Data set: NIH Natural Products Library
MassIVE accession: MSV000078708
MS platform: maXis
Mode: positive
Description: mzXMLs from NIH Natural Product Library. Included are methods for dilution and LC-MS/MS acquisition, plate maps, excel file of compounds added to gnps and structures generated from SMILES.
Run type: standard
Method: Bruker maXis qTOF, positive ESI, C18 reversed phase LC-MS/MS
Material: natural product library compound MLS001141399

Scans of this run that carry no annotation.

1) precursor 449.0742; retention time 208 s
m/z (Th):
431.223; 242.138; 157.907; 254.141; 116.051; 135.002; 371.168; 307.158; 244.089; 133.087
abundance:
999; 677; 553; 503; 479; 462; 446; 421; 413; 405

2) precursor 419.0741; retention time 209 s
m/z (Th):
254.139; 150.055; 132.081; 222.109; 255.141; 148.862; 168.943; 96.053; 150.091; 115.009
abundance:
999; 249; 232; 196; 154; 118; 118; 114; 114; 108

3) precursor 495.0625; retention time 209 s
m/z (Th):
178.084; 242.140; 414.795; 240.123; 180.102; 315.159; 121.063; 289.901; 192.101; 214.907
abundance:
999; 738; 452; 444; 420; 420; 396; 389; 380; 373

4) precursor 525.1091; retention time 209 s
m/z (Th):
359.837; 386.993; 298.864; 333.371; 345.138; 150.967; 475.045; 348.957; 352.998; 158.962
abundance:
999; 778; 762; 762; 728; 677; 677; 660; 609; 593

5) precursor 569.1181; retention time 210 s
m/z (Th):
413.005; 116.072; 326.883; 177.001; 420.098; 179.974; 97.030; 207.060; 175.944; 360.380
abundance:
999; 944; 944; 927; 927; 854; 817; 799; 763; 763

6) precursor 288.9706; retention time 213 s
m/z (Th):
153.016; 135.044; 137.021; 123.033; 169.067; 199.141; 247.058; 259.076; 179.035; 243.067
abundance:
999; 424; 343; 337; 314; 296; 290; 261; 250; 226

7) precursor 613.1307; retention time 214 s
m/z (Th):
426.843; 467.945; 436.914; 136.079; 349.161; 525.277; 190.903; 303.912; 477.090; 538.339
abundance:
999; 814; 784; 753; 615; 615; 584; 584; 569; 554

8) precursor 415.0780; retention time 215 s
m/z (Th):
174.090; 159.065; 202.110; 307.179; 413.219; 251.145; 384.206; 99.989; 131.077; 337.347
abundance:
999; 979; 560; 520; 479; 469; 438; 428; 428; 428

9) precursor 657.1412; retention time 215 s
m/z (Th):
226.986; 293.020; 655.330; 194.926; 223.055; 437.726; 420.873; 309.104; 246.986; 186.051
abundance:
999; 779; 779; 759; 739; 739; 719; 699; 679; 599

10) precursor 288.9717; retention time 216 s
m/z (Th):
153.018; 163.038; 145.030; 117.033; 135.046; 141.071; 169.061; 146.031; 197.062; 125.021
abundance:
999; 708; 572; 560; 350; 255; 250; 222; 214; 164

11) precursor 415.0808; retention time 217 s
m/z (Th):
174.095; 203.115; 142.829; 131.072; 210.092; 226.992; 261.124; 193.993; 211.112; 230.965
abundance:
999; 322; 310; 297; 297; 291; 291; 285; 285; 285

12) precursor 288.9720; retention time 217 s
m/z (Th):
153.018; 135.045; 163.040; 154.036; 107.014; 145.029; 107.051; 117.034; 154.021; 109.019
abundance:
999; 688; 501; 476; 359; 346; 337; 320; 272; 268

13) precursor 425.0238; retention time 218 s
m/z (Th):
365.151; 278.100; 366.156; 197.074; 321.118; 361.119; 393.141; 290.099; 350.123; 249.111
abundance:
999; 303; 244; 216; 192; 174; 173; 169; 155; 143

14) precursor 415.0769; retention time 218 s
m/z (Th):
174.093; 254.141; 159.067; 221.150; 176.073; 161.089; 132.083; 354.162; 242.142; 122.947
abundance:
999; 864; 274; 242; 232; 228; 223; 214; 205; 200

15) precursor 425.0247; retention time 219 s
m/z (Th):
365.151; 333.119; 278.102; 393.143; 394.141; 317.133; 362.128; 321.124; 366.157; 290.102
abundance:
999; 542; 460; 361; 320; 300; 297; 286; 276; 245

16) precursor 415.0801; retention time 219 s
m/z (Th):
174.091; 175.098; 242.135; 413.210; 254.139; 209.081; 160.074; 210.156; 137.000; 384.202
abundance:
999; 375; 354; 354; 287; 258; 237; 233; 200; 200

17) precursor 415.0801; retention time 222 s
m/z (Th):
174.092; 254.139; 413.207; 239.124; 354.169; 131.072; 159.066; 210.109; 175.096; 242.144
abundance:
999; 345; 200; 170; 157; 141; 141; 135; 132; 132

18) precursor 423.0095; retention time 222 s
m/z (Th):
379.120; 347.104; 290.102; 333.120; 279.158; 277.097; 289.109; 317.094; 380.131; 391.123
abundance:
999; 820; 684; 500; 413; 321; 321; 321; 321; 314

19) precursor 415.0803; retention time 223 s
m/z (Th):
174.092; 254.138; 413.205; 242.137; 159.067; 188.105; 175.097; 222.110; 210.113; 383.196
abundance:
999; 344; 170; 166; 149; 112; 109; 99; 95; 85

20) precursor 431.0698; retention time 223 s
m/z (Th):
413.205; 414.213; 355.208; 356.210; 350.751; 381.182; 377.366; 132.077; 130.065; 254.148
abundance:
999; 459; 355; 272; 260; 260; 255; 251; 234; 234

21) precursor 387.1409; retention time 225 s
m/z (Th):
178.119; 205.134; 206.137; 165.054; 205.080; 197.992; 150.115; 179.126; 135.048; 258.119
abundance:
999; 842; 764; 669; 478; 408; 400; 365; 348; 313

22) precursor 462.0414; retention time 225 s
m/z (Th):
284.938; 267.101; 283.887; 413.225; 254.087; 148.891; 251.126; 413.196; 168.036; 268.900
abundance:
999; 980; 883; 807; 787; 768; 692; 692; 672; 653

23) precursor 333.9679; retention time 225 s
m/z (Th):
232.083; 132.049; 158.882; 306.085; 218.115; 249.102; 205.072; 260.083; 289.088; 148.062
abundance:
999; 744; 581; 581; 560; 560; 540; 479; 438; 428

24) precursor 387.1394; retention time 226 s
m/z (Th):
178.119; 205.129; 206.141; 144.097; 195.031; 139.025; 165.050; 385.210; 157.058; 242.140
abundance:
999; 883; 780; 424; 424; 410; 363; 363; 329; 322

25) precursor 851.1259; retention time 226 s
m/z (Th):
437.205; 415.222; 441.294; 339.940; 808.003; 405.179; 809.004; 395.001; 583.069; 254.146
abundance:
999; 559; 320; 302; 295; 289; 289; 276; 276; 270

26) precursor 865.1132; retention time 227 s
m/z (Th):
415.219; 416.225; 451.660; 174.098; 543.747; 565.949; 676.764; 550.983; 601.118; 160.070
abundance:
999; 694; 466; 406; 406; 372; 364; 339; 330; 313

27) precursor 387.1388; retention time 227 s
m/z (Th):
205.130; 165.057; 175.912; 177.137; 179.117; 132.086; 361.246; 144.078; 166.061; 107.012
abundance:
999; 357; 158; 152; 144; 122; 122; 120; 120; 114

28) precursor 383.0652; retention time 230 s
m/z (Th):
174.091; 336.158; 172.073; 365.183; 222.117; 350.173; 201.110; 144.076; 366.196; 212.103
abundance:
999; 146; 137; 127; 111; 104; 95; 89; 88; 87

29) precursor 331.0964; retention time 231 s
m/z (Th):
183.082; 329.200; 232.895; 115.958; 135.078; 109.035; 327.384; 215.005; 209.046
abundance:
999; 929; 790; 743; 720; 627; 348; 325; 302

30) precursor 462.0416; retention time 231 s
m/z (Th):
447.184; 132.097; 231.125; 211.089; 212.096; 281.140; 138.126; 446.157; 212.067; 448.173
abundance:
999; 943; 788; 732; 689; 675; 633; 563; 534; 534
